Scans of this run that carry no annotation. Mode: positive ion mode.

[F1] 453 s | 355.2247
173.0905(7.1)
177.1147(7.5)
177.1339(4.5)
184.0714(9.0)
197.9819(4.8)
201.0867(6.6)
215.1097(11.7)
224.1139(7.8)
225.0896(6.4)
229.1602(14.2)
230.1591(4.7)
239.1124(15.0)
239.1437(47.7)
240.1482(7.1)
241.0819(8.9)
241.1286(5.6)
242.1266(4.3)
257.1464(6.4)
266.1357(5.8)
281.1515(100.0)
282.1114(6.1)
282.1548(12.2)
295.1598(4.4)
295.2021(6.9)
297.1118(5.5)
299.1710(5.2)
337.2114(7.0)
353.2126(5.8)

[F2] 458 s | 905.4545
404.1634(99.3)
405.1663(26.6)
406.1628(6.8)
464.2208(100.0)
465.2237(31.0)
466.2221(8.2)
467.2215(1.2)

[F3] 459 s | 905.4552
404.1629(100.0)
405.1664(30.2)
406.1631(7.9)
407.1633(1.1)
464.2205(93.3)
465.2240(28.3)
466.2217(7.2)
467.2228(1.0)

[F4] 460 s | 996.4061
404.1638(10.6)
405.1673(2.7)
464.2231(2.0)
555.1722(100.0)
556.1754(35.2)
557.1720(13.4)
558.1737(2.6)

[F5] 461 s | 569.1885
161.0964(1.1)
184.0727(1.3)
219.1777(1.6)
292.0394(2.3)
313.2065(1.2)
320.0703(1.5)
333.0830(5.3)
334.0820(1.8)
346.0894(1.5)
347.0923(1.5)
361.1088(1.8)
365.0677(6.6)
366.0692(1.0)
379.0839(1.6)
393.1001(4.5)
404.1627(12.8)
405.1699(2.0)
418.1788(100.0)
419.1814(28.1)
420.1788(6.3)
516.0859(1.2)
569.1879(50.0)

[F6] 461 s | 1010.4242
184.0737(1.8)
404.1665(3.9)
405.1693(1.2)
418.1805(9.5)
419.1807(2.7)
464.2187(3.5)
555.1693(1.6)
569.1877(100.0)
570.1906(37.4)
571.1880(15.4)
572.1876(3.8)

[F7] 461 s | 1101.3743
184.0717(1.3)
396.2020(1.2)
404.1625(4.9)
418.1770(4.7)
555.1726(94.0)
556.1774(33.3)
557.1721(11.3)
558.1772(2.9)
569.1882(100.0)
570.1918(35.4)
571.1882(15.3)
572.1936(3.1)

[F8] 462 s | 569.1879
332.0712(1.3)
333.0756(1.7)
347.0930(2.1)
348.0963(1.0)
365.0688(1.3)
379.0840(3.3)
393.0966(1.0)
404.1637(7.6)
405.1671(2.0)
418.1782(100.0)
419.1815(28.5)
420.1801(6.6)
421.1758(1.0)
483.0790(1.1)
569.1882(56.7)

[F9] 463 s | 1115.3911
418.1790(3.7)
419.1815(1.1)
569.1881(100.0)
570.1910(34.2)
571.1872(13.3)
572.1894(2.8)

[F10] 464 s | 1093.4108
161.0960(2.2)
175.1108(5.2)
189.1270(4.1)
245.1891(6.1)
246.1931(1.2)
396.1970(100.0)
397.1993(27.0)
398.1955(6.7)
546.2205(1.4)
547.2050(13.1)
548.2124(5.0)
549.2064(1.6)
569.1876(5.0)
570.1946(1.6)

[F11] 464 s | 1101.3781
396.1964(5.2)
397.2017(4.0)
398.2003(4.2)
399.1998(1.5)
404.1593(4.0)
418.1789(5.9)
419.1808(1.4)
555.1728(88.5)
556.1775(30.2)
557.1713(12.5)
558.1774(3.3)
558.2628(1.8)
569.1882(100.0)
570.1922(33.4)
571.1892(13.8)
572.1963(2.7)

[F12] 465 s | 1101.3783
184.0727(1.2)
396.2004(4.0)
397.1964(3.5)
398.1988(2.1)
399.1998(1.6)
404.1631(5.7)
405.1702(1.3)
418.1802(6.5)
419.1805(1.8)
555.1729(93.6)
556.1773(33.9)
557.1747(13.4)
558.1767(2.6)
558.2599(5.7)
559.2665(1.5)
569.1893(100.0)
570.1927(36.8)
571.1892(13.1)
572.1867(2.7)

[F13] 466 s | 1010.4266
184.0730(2.8)
269.1501(1.4)
404.1604(2.3)
418.1806(12.8)
419.1852(3.9)
464.2205(3.2)
465.2997(1.0)
555.1735(1.1)
569.1899(100.0)
570.1931(34.4)
571.1894(14.4)
572.1884(3.0)

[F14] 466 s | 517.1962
121.0990(7.3)
134.0647(7.6)
148.0184(7.7)
155.0841(7.0)
158.9713(5.9)
175.1049(11.2)
177.1237(19.9)
183.0826(6.1)
184.0713(17.9)
189.0509(7.5)
219.1751(16.2)
231.1704(13.7)
247.1622(5.6)
254.0606(17.5)
271.1743(5.0)
283.1623(20.0)
293.1987(10.9)
295.1034(9.6)
296.1785(5.3)
313.1818(6.0)
319.2337(5.4)
348.1060(5.8)
366.1083(7.3)
366.1827(100.0)
367.1366(6.9)
367.1938(47.9)
367.2618(5.1)
368.1996(12.0)

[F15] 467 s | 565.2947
269.1498(100.0)
270.1531(16.7)
271.1540(1.5)
287.1600(1.4)
418.1791(13.2)

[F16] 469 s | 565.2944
161.0948(1.4)
269.1500(100.0)
270.1547(16.7)
271.1596(2.5)
287.1549(1.4)
418.1796(19.0)

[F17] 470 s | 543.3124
121.0610(2.8)
133.0983(1.8)
147.0783(5.7)
157.1050(1.7)
161.0954(23.3)
164.0092(1.6)
165.0894(1.5)
171.1166(1.8)
175.1110(20.4)
176.0807(3.4)
177.0883(11.2)
178.0951(1.6)
184.0720(4.2)
189.1277(7.5)
203.1407(2.8)
217.1934(2.3)
227.1791(1.9)
231.1159(1.5)
231.1744(6.4)
245.1892(12.8)
247.1684(100.0)
248.1728(18.3)
382.1812(4.6)
383.1894(2.3)
394.2364(6.8)
396.1953(9.0)
404.1464(1.5)
541.3317(4.0)

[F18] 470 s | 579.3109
140.0682(1.2)
184.0730(1.7)
231.1729(1.9)
233.1862(3.4)
269.1506(100.0)
270.1546(18.6)
271.1558(2.0)
295.1748(2.1)
348.1081(4.8)
349.1019(1.7)
404.1686(1.6)
432.1949(11.6)
549.3492(1.1)

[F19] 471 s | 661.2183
133.0867(2.8)
161.1001(4.4)
177.1015(2.9)
184.0740(20.8)
185.0800(4.2)
208.2005(9.9)
231.1658(8.3)
232.1795(3.4)
247.1666(3.3)
264.2664(2.7)
283.1610(3.0)
335.0997(3.0)
348.0967(9.6)
359.1979(37.8)
360.1934(7.7)
382.1851(4.9)
396.2097(2.9)
404.1668(4.4)
406.1632(2.9)
510.0674(2.6)
510.2046(100.0)
511.1568(4.7)
511.2133(31.9)
512.2066(10.6)
658.6069(9.0)
659.5551(3.3)
659.5916(3.2)
661.2159(58.8)

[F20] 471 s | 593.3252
105.0995(6.0)
161.0952(8.4)
179.0884(6.4)
184.0746(24.3)
191.1160(6.9)
213.1108(6.9)
219.1759(16.2)
231.1765(11.6)
247.1642(8.8)
269.1377(6.2)
302.1300(17.9)
303.1400(6.4)
332.1426(100.0)
333.1149(7.6)
333.1461(13.8)
334.1441(11.3)
382.1817(13.1)
403.2404(8.3)
418.1328(6.3)
418.1816(9.9)
485.3280(12.3)
563.2164(7.7)
563.3104(64.2)
564.3039(17.7)
590.4437(6.6)
591.3637(8.5)
591.4217(6.6)
593.3287(44.9)

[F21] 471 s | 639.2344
175.1051(38.4)
176.1162(10.1)
184.0746(29.7)
193.1221(8.5)
227.1131(8.5)
231.1758(24.0)
250.2553(20.3)
252.2630(7.9)
264.2674(76.0)
265.2717(30.4)
282.2749(18.5)
283.2560(9.9)
283.2854(11.1)
307.2181(10.1)
326.1235(23.9)
337.2164(100.0)
338.2172(18.6)
382.1797(10.6)
414.1543(17.4)
418.1816(28.8)
432.1611(10.7)
432.1936(8.5)
470.2165(69.1)
471.2131(33.1)
472.1860(12.5)
569.1888(8.8)
583.2057(10.2)
637.4816(8.4)

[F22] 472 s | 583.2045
231.1748(1.2)
269.1505(7.7)
270.1531(3.5)
292.0418(1.1)
332.0582(1.1)
333.0747(1.2)
365.0686(2.3)
415.2876(1.2)
418.1794(2.1)
432.1945(100.0)
433.1167(1.5)
433.1956(27.6)
434.1865(7.1)
435.1917(1.5)
443.0532(1.0)
483.0769(1.0)
583.2033(51.9)

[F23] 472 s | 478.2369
123.1134(1.0)
177.0896(1.3)
247.1689(12.2)
248.1675(2.6)
327.2296(2.0)
332.0721(3.8)
333.0791(2.5)
347.0978(2.9)
361.1096(1.9)
365.0612(2.0)
379.0856(3.7)
393.1002(2.1)
418.1790(100.0)
419.1809(29.2)
420.1793(7.0)
421.1819(1.4)
478.2393(2.6)

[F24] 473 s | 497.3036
104.1017(1.8)
184.0730(11.7)
269.1503(100.0)
270.1535(15.4)
271.1487(1.6)
287.1615(1.8)
327.2650(1.0)
332.1324(1.2)
346.2152(1.7)
348.0981(1.3)
407.1123(1.5)
408.1254(2.0)
479.2113(4.8)
480.2154(2.6)
495.3327(1.2)

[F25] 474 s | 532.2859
119.0480(1.5)
136.0181(1.5)
147.1169(3.6)
161.0944(22.7)
162.0995(2.7)
163.1102(6.7)
164.0165(2.1)
175.1102(100.0)
176.1136(12.1)
193.1196(3.6)
213.0897(4.2)
214.0933(1.5)
219.1745(9.4)
220.1792(2.6)
231.1728(38.8)
232.1761(7.4)
233.1836(1.5)
269.1516(60.3)
270.0602(2.3)
270.1558(13.9)
326.1211(12.0)
327.1111(2.2)
380.2025(3.8)
381.2764(15.5)
382.1826(15.9)
382.2756(5.1)
383.1877(3.3)
529.4107(2.8)

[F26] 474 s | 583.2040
213.0875(6.4)
231.1745(1.6)
269.1485(20.4)
270.1525(7.3)
285.1805(3.8)
333.0773(1.7)
334.0760(1.3)
365.0676(2.2)
392.1620(2.4)
418.1792(1.9)
432.1943(100.0)
433.1978(29.6)
434.1936(7.7)
583.2012(50.8)

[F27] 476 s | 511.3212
165.0892(3.8)
177.1316(3.4)
184.0744(4.0)
250.1290(6.1)
254.1662(9.0)
255.1293(3.9)
255.1598(2.6)
256.2650(7.0)
263.1463(2.8)
272.1780(4.2)
286.1526(7.4)
287.1524(3.7)
302.1301(51.8)
303.1313(10.5)
311.1982(5.5)
331.1225(3.7)
332.1398(100.0)
333.1439(25.7)
334.1468(6.6)
350.1537(3.6)
360.2519(19.6)
361.2265(2.7)
361.2589(4.4)
481.3075(36.6)
482.2944(7.9)
482.3159(9.4)
483.3132(3.5)
511.3183(48.4)

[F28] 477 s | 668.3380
184.0675(1.1)
231.1745(1.1)
269.1508(35.6)
270.1524(5.4)
271.1633(2.1)
404.1662(13.0)
405.1689(2.6)
422.1747(100.0)
423.1775(28.9)
424.1761(8.7)
425.1837(1.2)
668.3371(34.2)

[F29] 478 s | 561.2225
105.0680(5.0)
121.0647(4.2)
135.0760(4.9)
147.0802(12.0)
161.0955(100.0)
161.1310(4.3)
162.0983(11.9)
171.1129(4.3)
175.1101(35.1)
176.1160(4.7)
184.0662(8.3)
189.1254(22.6)
203.1416(13.8)
219.1810(4.8)
231.1737(9.4)
232.1812(5.3)
241.0749(5.5)
245.1916(10.7)
247.1626(12.5)
259.2064(19.6)
269.1531(12.4)
396.1889(4.8)
410.2149(20.8)
411.2015(8.5)
412.2149(4.6)
503.3160(6.2)
505.3239(13.5)
559.3932(6.0)

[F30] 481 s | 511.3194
161.0939(2.2)
175.1140(3.6)
217.1576(1.6)
231.1690(2.5)
247.1041(1.9)
250.1398(1.4)
256.2618(1.9)
271.2103(1.4)
285.2206(2.8)
286.1650(1.6)
290.2081(2.5)
291.2135(1.9)
302.1300(9.3)
303.1387(2.6)
314.2377(1.6)
320.0735(2.0)
332.1396(15.5)
333.1443(1.8)
341.2832(5.8)
342.2738(3.6)
359.2316(100.0)
360.2390(34.9)
361.2490(7.5)
398.1156(4.3)
404.1509(1.4)
439.1587(1.4)
481.3079(3.4)
509.3460(1.5)

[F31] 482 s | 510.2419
161.0948(1.2)
175.1124(1.3)
177.1225(0.6)
231.1722(1.8)
233.1941(0.8)
247.1080(0.9)
256.2611(0.7)
271.1925(0.7)
285.1741(0.9)
285.2210(0.9)
290.2136(2.9)
291.2181(0.9)
302.1281(1.7)
314.2458(1.4)
332.1382(4.0)
341.2876(1.7)
342.2913(0.9)
359.2317(51.8)
359.2949(0.8)
360.2408(18.5)
361.2387(1.7)
361.2538(1.9)
398.1017(1.8)
398.2513(0.8)
438.1472(1.5)
481.3125(2.0)
507.3617(1.6)
510.2421(100.0)

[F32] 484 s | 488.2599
119.0483(6.4)
133.0625(2.2)
133.1005(2.5)
135.1155(2.4)
143.0782(2.3)
147.0789(3.4)
147.1128(4.7)
151.0330(14.4)
161.0489(2.4)
161.0946(97.8)
162.0976(11.9)
175.1120(35.2)
176.1131(7.9)
189.1260(2.6)
213.0932(2.3)
225.1259(5.1)
231.1726(100.0)
232.1768(16.9)
233.1865(2.8)
249.1824(2.9)
270.0534(4.2)
271.0630(2.8)
272.2023(3.3)
337.2501(25.1)
338.2474(4.4)
382.1820(9.1)
383.1989(3.1)
432.1884(4.6)

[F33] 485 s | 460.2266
95.0631(1.9)
133.0647(2.0)
137.1315(3.5)
161.0961(5.6)
175.1112(6.1)
176.1108(1.5)
184.0767(1.5)
191.1055(1.6)
215.1413(1.5)
231.1734(11.5)
232.1703(2.2)
233.1911(1.6)
247.1155(2.0)
247.1691(6.3)
248.1776(3.5)
269.1558(2.3)
287.2346(49.7)
288.2362(9.7)
289.2368(1.7)
303.1801(2.1)
321.2314(1.7)
348.1089(1.8)
404.1036(2.0)
404.1605(14.4)
405.1656(5.2)
441.3507(2.4)
442.3423(2.5)
460.2261(100.0)

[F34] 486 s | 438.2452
133.0988(1.8)
135.0692(1.6)
136.0153(2.1)
147.0790(1.5)
147.1166(2.0)
161.0941(19.0)
162.1005(2.5)
169.0226(1.4)
175.1114(22.5)
176.1089(1.6)
177.1175(2.5)
184.0666(1.7)
189.1306(2.8)
217.1156(1.5)
219.1723(1.6)
231.1755(22.7)
232.1777(4.0)
233.1926(1.5)
245.1944(1.8)
247.1725(1.7)
287.1737(6.7)
287.2357(100.0)
288.2396(23.1)
289.2365(3.9)
326.1117(1.7)
382.1847(1.6)
404.1720(1.6)
436.3161(2.5)

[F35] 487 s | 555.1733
161.0973(2.2)
177.1008(1.9)
184.0747(2.2)
231.1740(3.4)
233.1904(2.1)
239.1091(1.7)
247.1653(3.5)
269.1514(7.7)
270.1555(9.6)
271.1611(2.7)
283.1688(3.9)
292.0391(1.4)
346.2334(9.4)
347.2269(2.3)
365.0717(2.7)
404.0417(1.4)
404.1621(100.0)
405.1641(25.5)
405.2591(1.6)
406.1658(6.7)
407.2840(1.6)
440.2838(1.3)
552.2803(1.6)
552.3952(4.0)
553.2780(1.8)
553.3163(2.4)
553.3945(4.8)
555.1759(37.7)

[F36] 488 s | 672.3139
125.0006(4.1)
129.0863(4.1)
147.1032(3.6)
184.0715(100.0)
189.1130(3.9)
191.1315(4.7)
227.1325(4.4)
238.0905(10.7)
334.0863(4.7)
345.1884(5.8)
404.1611(83.0)
405.1667(22.6)
406.1621(6.6)
453.1707(3.8)
453.2340(10.5)
454.1436(40.4)
454.2445(5.7)
455.1568(8.5)
456.1494(4.5)
519.3123(8.7)
520.3268(4.4)
522.3673(6.3)
523.3746(3.8)
669.3065(5.4)
669.3442(5.2)
669.3956(6.2)
670.3206(40.9)
670.4645(4.7)

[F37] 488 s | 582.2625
175.1124(0.7)
213.0903(1.0)
231.1757(0.8)
269.1459(2.9)
270.1478(1.3)
283.1643(0.7)
290.1250(0.7)
303.1267(1.8)
304.1364(0.7)
313.2143(5.9)
314.2113(1.1)
331.2242(0.7)
332.2274(0.9)
348.0990(1.8)
363.1961(1.4)
393.2677(0.8)
404.1635(1.9)
431.2530(50.0)
432.1847(1.9)
432.2565(12.9)
433.2563(2.9)
449.2637(1.7)
470.1384(0.6)
472.2790(0.7)
521.3126(0.6)
524.1948(0.6)
580.3799(1.1)
582.2640(100.0)

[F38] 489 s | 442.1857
105.0701(3.0)
128.0627(1.1)
133.0601(1.8)
133.1013(1.7)
147.0797(3.9)
147.1179(2.2)
151.0718(1.6)
160.0868(1.4)
161.0938(69.3)
162.0966(6.8)
165.0930(1.0)
175.1098(29.6)
176.1150(5.7)
189.1227(3.3)
231.1722(100.0)
232.1781(18.6)
233.1778(1.9)
245.1900(3.7)
247.1682(3.0)
249.1822(3.0)
261.1560(1.6)
261.1859(3.2)
412.1740(1.6)
439.3029(1.3)
439.3451(2.5)

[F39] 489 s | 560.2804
136.0208(2.7)
161.0937(21.1)
163.1087(3.5)
175.1110(49.5)
176.1152(7.1)
191.1027(18.3)
192.1086(2.7)
193.1219(2.5)
219.1309(2.1)
219.1719(12.8)
220.1765(2.4)
231.1734(36.7)
232.1747(5.5)
247.1685(29.7)
248.1722(3.2)
263.1458(3.2)
283.1651(2.1)
297.1488(9.1)
298.1552(3.4)
353.2115(4.5)
391.2606(25.9)
392.2593(8.7)
404.1608(2.4)
406.1591(2.8)
409.2700(100.0)
410.2753(30.5)
411.2717(4.1)
557.1623(2.4)

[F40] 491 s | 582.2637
161.0970(13.0)
175.1070(6.4)
177.1347(4.6)
184.0709(6.0)
231.1825(7.0)
233.1832(5.6)
241.1212(9.2)
247.1704(9.0)
253.1269(5.9)
269.1136(7.8)
269.1493(26.8)
271.1599(7.3)
283.1792(5.0)
313.2112(5.1)
319.1279(4.6)
319.2052(4.7)
339.2575(4.4)
348.0671(5.0)
349.1454(5.4)
431.2532(43.8)
432.1918(5.6)
432.2624(16.5)
433.2655(6.4)
526.2386(5.8)
552.3182(5.0)
579.3380(4.5)
579.3984(6.7)
582.2660(100.0)

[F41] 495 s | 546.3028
119.0490(2.8)
133.0983(2.2)
149.0228(2.2)
161.0961(52.0)
162.1006(4.4)
175.1107(31.3)
176.1145(2.8)
177.1252(15.1)
184.0765(2.1)
219.1760(9.7)
220.1743(3.8)
227.1093(4.9)
231.1745(100.0)
232.1775(16.2)
233.1768(2.8)
247.1675(8.2)
249.1770(4.4)
270.0543(3.4)
283.1660(2.1)
339.2322(41.6)
340.2311(9.5)
341.2290(2.3)
382.1827(19.7)
383.1874(6.5)
393.2785(4.0)
394.2337(13.6)
395.2945(26.9)
396.2960(7.6)

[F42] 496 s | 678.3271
147.0805(1.0)
161.0953(30.0)
162.0980(4.1)
164.0163(1.1)
175.1115(14.3)
176.1125(2.2)
184.0731(4.4)
231.1734(100.0)
232.1774(17.4)
233.1801(1.7)
249.1845(1.7)
382.1808(97.6)
383.1841(23.8)
384.1801(6.8)
385.1779(1.3)
650.3276(1.3)

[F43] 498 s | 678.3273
124.9988(1.9)
133.0850(2.0)
135.1214(1.7)
147.1147(2.2)
161.0951(33.7)
162.0973(3.3)
164.0146(1.9)
175.1122(17.2)
176.1153(2.4)
184.0715(26.5)
231.1720(83.2)
232.1431(2.5)
232.1784(11.8)
233.1790(4.2)
243.1071(1.8)
247.1693(6.6)
248.1875(1.8)
249.1783(1.8)
338.3438(5.1)
339.3479(1.7)
382.0632(1.8)
382.1806(100.0)
383.1848(27.2)
384.1792(7.0)
385.1727(1.8)
413.2626(7.5)
416.1379(1.8)
525.3091(3.2)

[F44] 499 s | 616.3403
105.0280(1.1)
133.0826(1.2)
177.1275(2.2)
199.0942(1.5)
225.1041(4.4)
227.0939(1.1)
227.1201(2.4)
231.1747(2.8)
250.2551(1.1)
252.2608(1.4)
264.2458(1.7)
264.2756(2.2)
271.1784(1.2)
291.0919(1.2)
303.1675(1.5)
382.1875(1.0)
414.2318(1.2)
465.2344(1.1)
465.3303(28.6)
466.2870(2.2)
466.3359(13.0)
467.3184(1.5)
504.2243(1.5)
572.3519(1.1)
614.2786(1.2)
614.3184(2.0)
614.3531(2.6)
616.3396(100.0)

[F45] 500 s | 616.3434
161.0990(11.1)
175.1091(8.2)
207.1119(3.6)
219.1706(3.3)
225.1073(9.2)
229.1390(4.8)
231.1758(21.2)
232.1804(4.1)
235.1638(2.6)
247.1659(4.7)
261.1774(3.5)
264.2700(12.2)
265.2701(5.0)
282.2739(3.1)
283.1571(3.6)
340.1558(3.0)
353.2208(3.0)
404.1725(2.9)
413.2654(4.7)
463.3173(2.9)
465.2497(3.7)
465.3340(52.1)
466.3048(8.3)
466.3446(21.1)
467.2571(3.0)
581.2872(4.7)
614.3162(7.3)
616.3413(100.0)

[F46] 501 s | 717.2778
184.0730(3.3)
334.0884(0.8)
348.1039(0.8)
404.1638(32.4)
405.1685(11.6)
406.1639(3.7)
415.2597(13.3)
416.2652(3.8)
453.1364(1.0)
454.1466(2.4)
566.2689(77.0)
567.2725(27.1)
568.2712(8.0)
569.2670(1.2)
714.3257(3.1)
715.3300(2.0)
717.2773(100.0)

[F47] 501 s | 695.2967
161.0953(7.0)
175.1108(13.3)
176.1144(1.6)
231.1736(22.9)
232.1765(4.3)
281.1549(2.5)
326.1199(9.6)
327.1236(1.6)
337.2142(1.7)
358.0873(4.6)
376.0987(2.3)
382.1816(21.8)
383.1854(6.8)
384.1828(1.9)
393.2766(62.3)
394.2808(18.7)
395.2862(2.5)
414.1508(10.7)
415.1566(2.8)
432.1604(1.8)
470.2133(6.0)
471.2172(2.2)
488.2178(1.4)
526.2752(100.0)
527.2790(39.2)
528.2792(10.5)
529.2775(1.6)
544.2849(2.5)

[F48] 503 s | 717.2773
184.0722(5.4)
404.1628(11.3)
405.1682(2.9)
406.1691(0.8)
415.2587(13.8)
416.2655(3.6)
454.1482(1.1)
566.2682(79.4)
567.1118(0.9)
567.2720(29.1)
568.2752(8.5)
569.2734(1.6)
717.2773(100.0)

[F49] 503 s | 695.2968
161.0950(2.7)
175.1117(13.4)
176.1125(1.6)
231.1732(14.1)
232.1764(2.2)
281.1529(3.2)
326.1186(9.2)
327.1218(2.4)
337.2148(1.6)
358.0882(3.8)
363.2627(1.6)
376.0974(2.2)
382.1823(14.2)
383.1855(4.6)
393.2772(63.3)
394.2807(20.1)
395.2850(2.6)
414.1500(11.0)
415.1515(3.3)
432.1660(2.3)
470.2138(5.8)
471.2147(2.1)
488.2246(1.8)
526.2758(100.0)
527.2785(37.5)
528.2791(10.0)
529.2774(2.0)
544.2831(1.9)

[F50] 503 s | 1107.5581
184.0705(2.6)
404.1639(7.0)
405.1529(1.9)
566.2669(9.3)
567.2620(1.9)
603.5440(1.2)
714.3276(4.1)
715.3191(2.0)
716.3279(1.2)
716.3580(1.2)
717.0677(2.2)
717.1300(5.2)
717.2798(100.0)
718.0838(1.1)
718.1523(3.2)
718.2807(51.4)
719.2798(19.4)
720.2042(1.1)
720.2758(4.6)
751.5206(1.2)
810.6268(1.0)
811.6010(1.3)

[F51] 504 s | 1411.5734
184.0708(20.8)
526.2828(3.5)
714.3178(9.0)
715.3354(3.3)
716.3007(4.4)
717.2769(100.0)
718.1359(4.5)
718.2773(51.9)
719.2863(17.7)
720.2713(5.8)
720.5356(3.6)
758.5587(3.6)
780.5526(5.9)
781.5685(3.4)
788.6163(3.8)
789.6054(4.3)
790.6401(5.3)
794.5393(3.9)
795.5493(5.7)
796.5114(4.5)
796.5600(4.1)
797.5636(3.9)
798.5756(8.2)
800.5397(3.3)
808.6100(3.3)
810.5918(15.1)
811.6138(11.0)
812.5152(4.4)

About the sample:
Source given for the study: animalia
Acquired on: maXis
Preparation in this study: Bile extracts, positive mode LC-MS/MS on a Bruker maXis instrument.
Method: positive mode LC-MS/MS, maXis
Material: bile
Title: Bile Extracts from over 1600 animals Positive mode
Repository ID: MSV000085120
